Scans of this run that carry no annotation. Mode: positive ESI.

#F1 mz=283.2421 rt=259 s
# m/z | RA
283.242 | 34
265.205 | 24
255.211 | 19
219.133 | 21
211.075 | 19
203.109 | 24
201.164 | 22
190.123 | 18
189.130 | 19
187.076 | 24
183.086 | 19
173.133 | 24
173.094 | 19
165.087 | 26
161.132 | 18
149.120 | 17
147.118 | 17
133.104 | 24
133.072 | 21
121.065 | 19
108.051 | 22
107.050 | 100

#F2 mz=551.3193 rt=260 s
# m/z | RA
549.307 | 100
549.269 | 65
548.290 | 40
537.282 | 35
517.314 | 36
504.241 | 42
451.260 | 57
371.251 | 34
325.159 | 49
321.187 | 38
317.209 | 35
306.208 | 33
295.154 | 33
282.092 | 36
269.074 | 49
267.128 | 42
210.081 | 34
201.050 | 38
199.135 | 37
195.133 | 40
123.042 | 36
121.097 | 35

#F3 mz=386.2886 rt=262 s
# m/z | RA
386.288 | 100
384.269 | 31
376.667 | 12
303.242 | 11
284.264 | 10
265.117 | 10
245.098 | 13
243.195 | 14
234.069 | 12
227.126 | 11
215.049 | 12
207.104 | 14
205.151 | 11
189.166 | 12
181.051 | 12
167.065 | 12
163.077 | 15
148.083 | 10
109.088 | 11
95.078 | 10
85.031 | 21
85.028 | 16

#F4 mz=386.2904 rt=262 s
# m/z | RA
386.290 | 100
384.273 | 38
371.230 | 16
368.052 | 18
353.224 | 16
309.206 | 17
285.091 | 19
266.250 | 17
257.117 | 17
235.101 | 31
234.191 | 18
222.154 | 19
209.185 | 17
209.107 | 18
191.107 | 17
187.112 | 18
181.070 | 19
163.148 | 17
147.111 | 23
110.106 | 16
95.081 | 23
85.030 | 36

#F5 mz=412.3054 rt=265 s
# m/z | RA
412.306 | 100
410.290 | 17
392.124 | 4
366.178 | 4
334.127 | 4
317.163 | 3
213.181 | 3
192.181 | 4
184.070 | 6
157.052 | 7
157.038 | 3
147.127 | 5
144.105 | 5
143.107 | 4
139.074 | 4
124.090 | 4
121.104 | 4
111.082 | 4
105.072 | 4
95.086 | 4
95.052 | 3
85.028 | 6

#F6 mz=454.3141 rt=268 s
# m/z | RA
454.316 | 100
452.301 | 12
434.262 | 8
405.101 | 9
309.149 | 8
303.162 | 9
291.131 | 9
282.149 | 10
267.147 | 8
257.069 | 9
251.199 | 12
233.159 | 10
233.078 | 8
232.123 | 9
225.113 | 10
145.059 | 11
135.126 | 8
131.080 | 8
118.072 | 9
111.084 | 8
109.082 | 8
99.043 | 12

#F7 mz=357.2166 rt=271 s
# m/z | RA
357.220 | 15
355.146 | 14
343.201 | 17
338.122 | 18
310.043 | 17
303.187 | 15
297.187 | 22
297.070 | 16
263.130 | 20
261.140 | 16
249.155 | 17
245.135 | 14
223.131 | 16
220.179 | 36
219.175 | 100
203.142 | 27
162.211 | 14
161.051 | 14
160.092 | 19
159.094 | 19
139.049 | 39
125.081 | 16

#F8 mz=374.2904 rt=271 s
# m/z | RA
374.289 | 100
372.246 | 15
360.212 | 21
357.232 | 14
354.182 | 20
352.696 | 17
329.115 | 14
323.256 | 14
315.190 | 15
306.162 | 21
295.135 | 14
267.190 | 16
266.090 | 14
256.163 | 17
255.030 | 14
249.089 | 15
231.111 | 18
226.208 | 15
191.110 | 17
183.101 | 14
175.038 | 19
111.079 | 18

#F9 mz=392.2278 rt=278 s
# m/z | RA
392.230 | 27
376.284 | 10
375.209 | 11
373.277 | 7
373.215 | 8
356.257 | 8
355.222 | 9
351.167 | 9
345.114 | 9
333.212 | 7
248.068 | 8
228.087 | 10
218.096 | 9
207.109 | 10
195.167 | 7
174.130 | 7
162.064 | 8
155.085 | 8
115.064 | 7
114.066 | 10
114.051 | 9
113.060 | 100

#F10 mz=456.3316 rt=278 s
# m/z | RA
456.331 | 100
441.252 | 13
420.225 | 10
416.316 | 10
363.184 | 9
317.183 | 10
271.156 | 22
267.121 | 10
259.136 | 13
253.213 | 9
251.041 | 10
245.141 | 18
239.169 | 9
231.204 | 13
231.077 | 11
227.133 | 13
211.095 | 12
183.101 | 9
151.147 | 10
151.083 | 11
147.072 | 9
85.026 | 9

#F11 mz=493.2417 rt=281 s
# m/z | RA
493.243 | 100
491.274 | 35
491.150 | 24
454.131 | 24
437.352 | 24
433.247 | 25
404.736 | 26
389.183 | 33
359.158 | 27
323.152 | 23
291.202 | 35
249.112 | 38
239.125 | 24
235.106 | 24
231.135 | 24
205.123 | 23
202.071 | 25
181.123 | 28
175.111 | 31
156.076 | 26
124.085 | 26
89.060 | 28

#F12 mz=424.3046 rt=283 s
# m/z | RA
424.307 | 100
422.264 | 18
407.265 | 12
391.167 | 15
380.208 | 11
366.236 | 12
311.222 | 10
303.211 | 10
235.152 | 12
227.141 | 12
216.157 | 12
205.094 | 10
175.027 | 10
172.102 | 11
168.120 | 10
155.080 | 11
147.113 | 10
143.109 | 24
128.117 | 10
105.072 | 11
99.079 | 11
85.025 | 12

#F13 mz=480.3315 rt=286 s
# m/z | RA
480.333 | 100
478.284 | 7
477.286 | 8
469.266 | 8
442.347 | 7
433.231 | 7
415.318 | 8
404.204 | 7
361.199 | 7
335.144 | 6
314.155 | 6
309.202 | 7
277.227 | 7
269.130 | 7
223.045 | 7
165.092 | 6
149.144 | 6
145.099 | 11
145.060 | 6
137.061 | 7
107.084 | 6
95.045 | 7

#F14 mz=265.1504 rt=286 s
# m/z | RA
259.085 | 56
254.235 | 66
249.208 | 63
249.151 | 73
247.124 | 81
247.085 | 39
223.006 | 44
219.136 | 66
218.094 | 73
203.043 | 76
201.042 | 100
187.150 | 61
176.152 | 68
171.017 | 51
168.020 | 59
163.061 | 85
157.098 | 71
152.072 | 61
133.065 | 68
125.103 | 49
107.086 | 46
95.084 | 66

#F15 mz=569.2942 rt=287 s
# m/z | RA
569.296 | 100
567.356 | 56
567.297 | 62
566.274 | 41
561.314 | 35
550.337 | 25
543.263 | 25
455.179 | 25
339.174 | 23
281.180 | 24
280.249 | 23
256.122 | 24
251.114 | 26
247.138 | 23
236.133 | 23
207.104 | 26
191.105 | 23
189.113 | 32
185.058 | 26
151.120 | 29
133.101 | 25
93.064 | 27

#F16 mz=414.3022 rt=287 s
# m/z | RA
412.163 | 71
398.765 | 69
397.203 | 69
397.125 | 64
389.172 | 64
367.173 | 64
266.256 | 84
252.204 | 67
245.142 | 80
245.125 | 67
227.132 | 71
221.196 | 62
201.152 | 71
195.072 | 80
167.097 | 84
151.150 | 82
139.116 | 69
125.103 | 93
124.114 | 62
109.097 | 69
103.073 | 100
99.043 | 80

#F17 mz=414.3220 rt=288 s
# m/z | RA
414.322 | 100
397.224 | 13
335.234 | 14
322.652 | 12
318.210 | 15
315.198 | 13
308.663 | 18
269.176 | 16
245.142 | 16
241.062 | 14
227.129 | 19
217.180 | 13
190.167 | 15
190.134 | 12
172.115 | 13
167.138 | 13
164.162 | 13
161.135 | 16
148.117 | 12
140.071 | 14
135.117 | 12
123.054 | 18

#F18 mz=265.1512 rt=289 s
# m/z | RA
262.706 | 51
257.162 | 24
254.312 | 21
254.201 | 100
253.795 | 27
253.131 | 24
248.184 | 24
245.190 | 25
235.820 | 23
233.081 | 24
232.203 | 31
229.199 | 21
223.810 | 31
212.178 | 33
189.167 | 29
159.112 | 24
151.182 | 36
125.125 | 20
107.134 | 28
98.015 | 21
91.073 | 21

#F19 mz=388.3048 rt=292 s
# m/z | RA
388.305 | 100
386.293 | 11
371.249 | 8
331.142 | 8
311.240 | 8
302.155 | 9
295.216 | 9
291.124 | 8
251.177 | 8
218.064 | 8
217.157 | 7
213.175 | 9
171.033 | 9
145.049 | 8
125.060 | 12
117.071 | 8
111.088 | 12
107.084 | 9
103.041 | 9
100.081 | 10
97.107 | 9
85.028 | 9

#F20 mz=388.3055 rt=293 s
# m/z | RA
388.306 | 100
386.293 | 7
381.739 | 5
370.156 | 5
352.262 | 5
325.160 | 6
311.223 | 6
289.224 | 6
283.167 | 6
204.126 | 5
191.177 | 7
191.151 | 5
183.120 | 6
165.127 | 5
160.993 | 5
157.043 | 6
151.145 | 5
144.107 | 6
103.039 | 5
97.071 | 6
85.065 | 7
85.028 | 14

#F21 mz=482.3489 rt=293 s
# m/z | RA
482.346 | 100
480.302 | 17
467.309 | 16
437.260 | 15
348.259 | 17
343.179 | 14
303.232 | 14
287.199 | 15
271.123 | 17
269.159 | 14
249.126 | 14
233.119 | 15
209.118 | 16
189.113 | 17
188.093 | 16
172.091 | 15
171.118 | 15
165.087 | 18
143.018 | 17
111.086 | 15
93.079 | 15
79.011 | 15

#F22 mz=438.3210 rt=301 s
# m/z | RA
438.325 | 100
421.253 | 19
400.135 | 21
380.201 | 22
361.237 | 19
352.685 | 20
337.291 | 20
336.292 | 25
320.292 | 20
272.108 | 18
263.091 | 23
256.214 | 22
251.127 | 20
239.093 | 21
204.189 | 24
199.149 | 23
164.065 | 20
161.100 | 20
159.129 | 22
145.090 | 20
135.114 | 23
113.099 | 29

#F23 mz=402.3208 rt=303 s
# m/z | RA
402.323 | 100
400.312 | 12
400.227 | 8
359.276 | 8
325.236 | 8
314.149 | 9
293.181 | 8
277.191 | 8
204.125 | 8
193.067 | 8
183.126 | 8
181.110 | 10
180.867 | 9
171.103 | 8
167.105 | 9
163.123 | 8
146.081 | 10
145.050 | 9
136.121 | 8
127.076 | 7
125.099 | 9
85.030 | 7

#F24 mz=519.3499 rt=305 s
# m/z | RA
519.350 | 100
517.306 | 12
516.503 | 5
498.994 | 4
498.500 | 5
481.251 | 5
465.212 | 4
421.245 | 5
342.206 | 6
273.187 | 4
273.090 | 5
267.157 | 5
263.143 | 5
260.153 | 5
253.176 | 5
231.096 | 4
228.127 | 5
225.162 | 5
215.005 | 4
189.125 | 5
172.102 | 5
92.949 | 4

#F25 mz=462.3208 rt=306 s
# m/z | RA
462.319 | 100
443.217 | 16
442.729 | 22
421.358 | 18
404.248 | 22
403.252 | 52
357.228 | 16
327.276 | 16
245.137 | 26
239.062 | 21
233.065 | 26
231.208 | 16
197.114 | 21
181.059 | 15
173.091 | 17
172.120 | 15
161.137 | 17
157.104 | 16
141.072 | 16
137.099 | 16
119.085 | 16
99.081 | 26

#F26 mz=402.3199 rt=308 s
# m/z | RA
402.322 | 100
400.294 | 8
394.162 | 7
369.192 | 7
355.241 | 8
347.291 | 7
325.256 | 7
302.231 | 6
294.256 | 6
231.054 | 7
223.208 | 9
199.141 | 6
197.959 | 6
177.131 | 5
169.108 | 7
145.049 | 6
144.100 | 6
130.045 | 7
116.080 | 6
99.081 | 7
97.105 | 9
85.028 | 16

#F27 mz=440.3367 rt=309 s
# m/z | RA
440.338 | 100
438.322 | 22
422.329 | 6
381.268 | 8
379.258 | 5
295.166 | 5
279.229 | 8
243.119 | 6
238.118 | 5
234.106 | 6
200.098 | 7
190.090 | 5
189.158 | 5
163.151 | 5
145.104 | 5
137.139 | 5
133.102 | 5
127.006 | 6
109.100 | 5
99.081 | 10
97.095 | 5
85.029 | 5

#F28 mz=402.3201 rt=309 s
# m/z | RA
402.324 | 100
400.307 | 8
397.336 | 6
393.199 | 8
384.278 | 6
383.162 | 7
355.688 | 7
289.181 | 8
286.027 | 6
283.195 | 8
280.150 | 7
269.176 | 10
261.102 | 7
245.139 | 7
241.263 | 7
227.127 | 7
146.052 | 6
145.047 | 9
133.074 | 10
130.051 | 6
99.051 | 6
85.029 | 23

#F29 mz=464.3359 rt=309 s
# m/z | RA
464.338 | 100
462.321 | 17
416.241 | 5
403.201 | 5
319.092 | 4
303.233 | 7
292.149 | 4
284.298 | 5
265.137 | 4
245.138 | 6
227.127 | 7
212.110 | 4
193.117 | 4
189.128 | 8
171.114 | 8
157.051 | 4
147.116 | 5
145.103 | 11
143.089 | 6
135.089 | 5
99.081 | 4
85.029 | 5

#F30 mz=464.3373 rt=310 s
# m/z | RA
464.336 | 100
462.322 | 14
462.254 | 15
461.204 | 11
284.123 | 11
283.110 | 12
267.150 | 9
248.103 | 10
214.118 | 10
197.133 | 12
187.144 | 15
183.115 | 10
176.112 | 12
172.120 | 15
169.175 | 11
169.139 | 9
147.111 | 11
118.070 | 10
105.058 | 9
93.073 | 11
86.017 | 11
83.084 | 12

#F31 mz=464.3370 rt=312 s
# m/z | RA
464.337 | 100
457.243 | 19
448.053 | 14
445.296 | 14
445.254 | 19
415.261 | 14
413.287 | 14
413.230 | 14
409.224 | 15
402.252 | 17
400.214 | 17
339.126 | 14
317.219 | 17
303.104 | 14
275.128 | 14
255.208 | 13
227.126 | 14
209.054 | 16
151.074 | 16
145.111 | 20
119.079 | 14
95.084 | 15

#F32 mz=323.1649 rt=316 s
# m/z | RA
323.165 | 95
321.206 | 100
321.158 | 28
281.049 | 26
278.222 | 24
274.138 | 33
243.097 | 40
225.170 | 24
215.089 | 26
207.081 | 33
185.133 | 26
177.091 | 29
176.080 | 31
175.082 | 25
161.084 | 24
161.059 | 44
159.076 | 24
155.065 | 27
151.080 | 24
133.069 | 29
115.080 | 23
107.048 | 24

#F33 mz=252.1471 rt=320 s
# m/z | RA
252.147 | 100
249.102 | 21
245.107 | 24
234.955 | 23
233.187 | 23
233.126 | 26
231.125 | 24
223.128 | 18
222.100 | 26
216.181 | 21
209.072 | 20
203.108 | 31
192.110 | 28
191.055 | 20
183.093 | 19
174.096 | 33
173.052 | 30
163.146 | 21
151.113 | 26
133.101 | 27
123.111 | 23
94.064 | 18

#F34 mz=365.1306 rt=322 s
# m/z | RA
365.130 | 100
347.150 | 34
347.116 | 35
310.197 | 33
282.086 | 34
279.144 | 40
275.150 | 55
273.095 | 27
261.192 | 43
239.133 | 36
231.060 | 30
215.078 | 27
200.018 | 34
197.100 | 30
193.128 | 27
186.089 | 37
181.156 | 26
179.007 | 31
177.113 | 39
176.152 | 28
173.152 | 27
173.125 | 26

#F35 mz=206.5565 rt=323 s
# m/z | RA
205.017 | 10
204.055 | 13
200.903 | 15
197.014 | 52
195.046 | 24
188.955 | 11
179.008 | 38
168.992 | 18
164.081 | 7
161.803 | 6
160.989 | 34
160.912 | 7
113.057 | 9
106.035 | 32
105.052 | 15
105.035 | 100
97.992 | 14
97.063 | 16
94.065 | 18

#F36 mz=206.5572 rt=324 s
# m/z | RA
198.001 | 15
197.014 | 38
195.042 | 10
179.001 | 14
161.993 | 38
160.993 | 16
159.068 | 20
144.992 | 11
106.040 | 12
105.060 | 16
105.034 | 100

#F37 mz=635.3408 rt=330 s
# m/z | RA
635.344 | 100
633.409 | 24
633.352 | 14
538.983 | 18
493.157 | 15
482.285 | 13
409.221 | 15
365.207 | 18
353.228 | 11
353.164 | 11
337.104 | 24
321.208 | 15
319.221 | 19
261.140 | 11
249.113 | 16
242.191 | 11
222.130 | 11
205.126 | 11
175.149 | 12
125.094 | 11
99.047 | 11
96.126 | 13

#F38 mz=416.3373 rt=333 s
# m/z | RA
416.339 | 100
414.321 | 25
409.757 | 20
406.254 | 26
399.234 | 37
392.165 | 20
379.278 | 20
355.106 | 20
281.134 | 20
271.114 | 25
251.231 | 25
228.094 | 24
227.136 | 25
226.104 | 28
221.134 | 22
215.111 | 22
163.072 | 24
151.111 | 25
144.117 | 21
135.082 | 32
134.052 | 22
85.029 | 26

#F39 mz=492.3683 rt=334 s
# m/z | RA
492.369 | 100
474.245 | 9
459.334 | 10
457.316 | 10
446.239 | 9
389.180 | 12
366.220 | 12
349.227 | 10
310.239 | 9
273.127 | 11
267.125 | 9
255.103 | 10
227.177 | 9
211.148 | 11
177.165 | 9
141.094 | 11
135.110 | 9
129.088 | 9
105.084 | 11
99.089 | 11
95.084 | 13
91.054 | 16

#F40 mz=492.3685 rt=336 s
# m/z | RA
492.368 | 100
489.278 | 11
475.252 | 11
473.291 | 16
403.148 | 11
372.312 | 11
371.214 | 17
364.112 | 13
307.226 | 10
293.184 | 14
292.117 | 10
283.090 | 11
268.203 | 10
266.133 | 11
257.226 | 10
255.243 | 10
237.126 | 12
219.157 | 14
203.089 | 11
125.099 | 11
123.120 | 10
85.029 | 13

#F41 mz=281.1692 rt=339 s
# m/z | RA
281.167 | 100
269.042 | 19
265.146 | 16
263.233 | 16
263.197 | 16
260.150 | 23
251.136 | 16
240.267 | 16
222.121 | 16
221.234 | 17
209.069 | 18
203.111 | 26
199.135 | 24
191.060 | 13
189.133 | 15
181.153 | 18
174.096 | 30
173.054 | 16
149.100 | 16
125.051 | 18
121.097 | 16
99.079 | 16

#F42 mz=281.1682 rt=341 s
# m/z | RA
281.169 | 100
264.206 | 14
263.021 | 27
249.101 | 23
245.222 | 16
245.104 | 13
230.188 | 20
223.137 | 27
219.207 | 19
205.086 | 14
203.112 | 76
192.088 | 29
191.038 | 27
178.171 | 23
175.075 | 30
174.093 | 33
173.133 | 16
173.088 | 17
167.102 | 18
149.103 | 31
133.064 | 45
124.996 | 19

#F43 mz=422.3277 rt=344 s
# m/z | RA
422.326 | 51
420.279 | 15
406.168 | 16
405.161 | 100
402.248 | 14
399.700 | 14
395.265 | 12
387.153 | 53
385.112 | 15
375.211 | 13
369.142 | 22
361.237 | 16
352.143 | 14
336.162 | 21
327.203 | 15
320.295 | 77
292.015 | 16
263.075 | 16
213.067 | 17
211.130 | 18
157.085 | 15
95.082 | 15

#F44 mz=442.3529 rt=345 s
# m/z | RA
442.353 | 100
440.220 | 16
425.149 | 21
424.710 | 25
424.328 | 14
423.332 | 30
411.302 | 14
393.236 | 18
383.088 | 14
381.336 | 14
363.284 | 18
333.222 | 15
311.163 | 23
295.080 | 21
287.112 | 14
261.054 | 17
251.926 | 15
234.121 | 20
143.105 | 14
129.075 | 21
99.047 | 20
87.036 | 17

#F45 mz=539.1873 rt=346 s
# m/z | RA
539.191 | 100
537.369 | 6
537.306 | 10
521.339 | 6
437.294 | 5
381.156 | 4
369.214 | 5
359.140 | 7
337.141 | 5
332.147 | 5
315.134 | 7
313.253 | 5
283.060 | 5
249.114 | 4
235.152 | 5
215.160 | 5
191.137 | 4
189.130 | 4
184.105 | 5
159.144 | 5
93.070 | 6
89.064 | 5

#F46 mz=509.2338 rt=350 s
# m/z | RA
509.231 | 100
507.316 | 21
507.271 | 22
437.216 | 26
429.074 | 19
401.286 | 27
391.158 | 23
378.687 | 22
366.136 | 21
343.249 | 24
285.218 | 21
283.174 | 19
275.181 | 23
272.127 | 20
267.147 | 19
254.175 | 21
221.157 | 22
207.167 | 21
184.078 | 19
163.156 | 21
125.134 | 22
109.101 | 20

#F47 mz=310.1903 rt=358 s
# m/z | RA
310.191 | 100
291.190 | 17
289.174 | 10
281.176 | 12
271.117 | 10
263.220 | 10
253.021 | 9
249.104 | 20
232.133 | 14
203.115 | 47
195.017 | 10
191.066 | 12
187.063 | 11
183.104 | 13
175.130 | 10
161.069 | 9
157.091 | 13
153.127 | 11
143.083 | 12
133.067 | 9
123.118 | 11
84.084 | 11

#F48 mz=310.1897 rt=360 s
# m/z | RA
310.192 | 100
308.324 | 22
307.161 | 16
307.101 | 16
299.141 | 16
293.113 | 16
289.185 | 22
289.138 | 15
251.004 | 19
232.128 | 22
231.087 | 25
213.080 | 16
203.110 | 21
203.027 | 20
192.058 | 18
191.060 | 33
174.088 | 21
156.049 | 19
153.091 | 17
148.125 | 17
125.061 | 17
109.103 | 22

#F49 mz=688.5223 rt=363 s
# m/z | RA
688.530 | 100
672.534 | 35
654.407 | 27
639.414 | 40
547.295 | 27
471.137 | 29
393.151 | 27
381.289 | 27
366.133 | 28
365.133 | 67
351.197 | 32
345.304 | 46
345.244 | 27
334.179 | 36
303.104 | 27
273.075 | 33
271.084 | 27
233.078 | 27
189.147 | 45
180.077 | 31
175.129 | 34
157.091 | 30

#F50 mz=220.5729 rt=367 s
# m/z | RA
215.020 | 48
209.063 | 24
198.020 | 24
197.013 | 24
196.901 | 12
195.022 | 21
191.181 | 20
184.119 | 8
179.151 | 12
179.000 | 39
167.022 | 17
165.008 | 22
164.977 | 14
163.082 | 13
163.062 | 19
161.099 | 20
160.993 | 20
157.048 | 15
105.036 | 100

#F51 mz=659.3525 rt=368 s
# m/z | RA
655.324 | 8
642.081 | 7
437.344 | 8
433.308 | 9
431.264 | 7
366.141 | 41
365.135 | 100
357.150 | 7
351.180 | 8
319.225 | 15
318.210 | 13
317.220 | 8
263.175 | 7
253.211 | 8
241.071 | 7
222.088 | 8
203.114 | 7
187.092 | 7
117.095 | 7
110.104 | 8
109.103 | 7
95.076 | 8

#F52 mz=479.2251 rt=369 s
# m/z | RA
479.226 | 100
477.226 | 20
462.296 | 19
461.338 | 17
435.190 | 21
407.149 | 23
401.260 | 17
377.206 | 17
356.289 | 19
267.164 | 20
239.139 | 19
233.075 | 21
209.139 | 17
181.121 | 26
179.143 | 17
177.113 | 17
151.116 | 30
119.088 | 23
115.106 | 23
109.103 | 28
101.053 | 23
85.067 | 23

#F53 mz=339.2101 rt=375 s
# m/z | RA
339.213 | 100
337.110 | 49
329.156 | 39
319.228 | 19
316.104 | 20
287.109 | 23
267.057 | 21
261.138 | 25
249.097 | 56
232.131 | 57
229.076 | 21
227.079 | 30
209.068 | 27
209.009 | 23
203.112 | 84
191.057 | 27
183.091 | 20
174.091 | 38
173.050 | 30
149.127 | 22
143.086 | 26
105.070 | 23

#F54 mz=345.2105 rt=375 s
# m/z | RA
345.207 | 100
327.395 | 23
327.197 | 84
280.233 | 25
267.233 | 23
256.049 | 24
251.939 | 28
245.229 | 38
240.228 | 20
223.138 | 22
212.174 | 22
208.031 | 27
193.098 | 25
191.143 | 24
171.036 | 42
171.009 | 46
168.051 | 39
163.074 | 24
155.140 | 23
111.044 | 23
92.060 | 23
91.052 | 27

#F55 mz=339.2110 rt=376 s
# m/z | RA
339.212 | 100
337.100 | 11
307.139 | 11
296.289 | 10
295.229 | 11
295.120 | 11
293.204 | 11
283.144 | 10
281.160 | 12
275.148 | 14
261.146 | 12
232.131 | 13
230.122 | 12
228.081 | 9
227.081 | 11
204.111 | 13
203.109 | 23
177.136 | 13
163.153 | 10
115.013 | 14
101.061 | 11
97.097 | 10

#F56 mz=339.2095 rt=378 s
# m/z | RA
339.214 | 100
337.221 | 19
321.183 | 23
307.130 | 33
289.137 | 25
289.082 | 25
283.139 | 32
249.101 | 18
231.090 | 49
227.135 | 25
227.091 | 19
217.080 | 17
203.106 | 28
191.071 | 19
189.048 | 30
188.153 | 29
184.965 | 23
181.081 | 27
175.120 | 32
174.093 | 46
155.102 | 20
155.038 | 17

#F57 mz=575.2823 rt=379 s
# m/z | RA
575.283 | 100
573.413 | 19
573.340 | 25
512.263 | 20
497.390 | 16
496.397 | 16
495.389 | 27
482.319 | 17
465.371 | 18
456.352 | 24
455.333 | 30
415.235 | 18
338.254 | 17
301.132 | 17
261.118 | 15
253.119 | 15
226.101 | 20
221.072 | 17
203.115 | 17
177.123 | 23
165.090 | 14
163.118 | 15

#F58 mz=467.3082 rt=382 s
# m/z | RA
467.311 | 100
465.301 | 22
464.803 | 15
461.205 | 11
457.309 | 13
451.357 | 11
435.282 | 16
407.178 | 14
385.295 | 11
277.212 | 13
271.229 | 12
271.124 | 13
193.142 | 13
193.122 | 13
175.137 | 14
173.149 | 11
167.115 | 10
139.119 | 10
120.098 | 15
117.092 | 20
117.079 | 18
115.112 | 20

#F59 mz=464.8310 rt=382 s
# m/z | RA
463.308 | 95
461.830 | 75
445.264 | 61
443.229 | 82
435.776 | 70
398.186 | 68
385.296 | 61
329.205 | 64
286.152 | 68
282.110 | 95
260.183 | 68
247.132 | 100
233.062 | 66
232.121 | 75
205.069 | 59
189.114 | 61
173.099 | 61
173.052 | 59
143.976 | 68
123.080 | 64
117.077 | 73
115.110 | 68

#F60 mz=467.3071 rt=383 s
# m/z | RA
467.306 | 100
464.323 | 23
447.346 | 23
396.189 | 29
389.247 | 30
347.198 | 23
335.221 | 31
318.178 | 25
295.237 | 23
293.078 | 24
289.245 | 23
279.157 | 29
273.127 | 24
255.154 | 35
208.025 | 25
199.098 | 29
179.156 | 23
178.110 | 23
141.044 | 23
117.090 | 58
115.063 | 25
101.097 | 24

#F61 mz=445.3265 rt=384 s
# m/z | RA
445.326 | 25
443.327 | 38
420.166 | 23
361.253 | 23
338.210 | 24
336.133 | 40
328.170 | 23
297.246 | 23
291.223 | 26
237.169 | 30
233.175 | 23
217.174 | 32
211.081 | 25
210.119 | 26
204.152 | 29
175.124 | 43
160.125 | 23
158.118 | 32
135.098 | 31
118.094 | 36
117.091 | 100
100.077 | 33

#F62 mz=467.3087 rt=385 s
# m/z | RA
467.306 | 100
465.305 | 13
464.301 | 15
460.173 | 13
447.312 | 17
421.252 | 17
385.286 | 16
283.184 | 15
267.085 | 13
265.100 | 13
259.203 | 14
245.225 | 13
245.069 | 19
220.042 | 15
218.052 | 16
216.986 | 16
216.230 | 16
209.132 | 15
193.160 | 13
176.067 | 16
165.056 | 18
133.083 | 12

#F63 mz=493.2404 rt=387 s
# m/z | RA
493.241 | 100
491.332 | 3
490.803 | 3
476.295 | 3
447.287 | 5
423.224 | 3
422.232 | 8
421.222 | 18
363.181 | 4
349.197 | 3
237.188 | 3
215.186 | 3
189.045 | 3
183.102 | 3
175.151 | 3
159.119 | 3
127.145 | 3
112.121 | 3
111.080 | 3
99.115 | 3
87.027 | 3
81.069 | 3

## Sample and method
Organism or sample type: Homo sapiens
Instrument: maXis
Clinical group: healthy
Method: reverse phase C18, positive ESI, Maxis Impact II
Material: skin swab, armpit
Time: Week 8
Dataset: Lululemon clothes study
Tags: clothes, beauty
MassIVE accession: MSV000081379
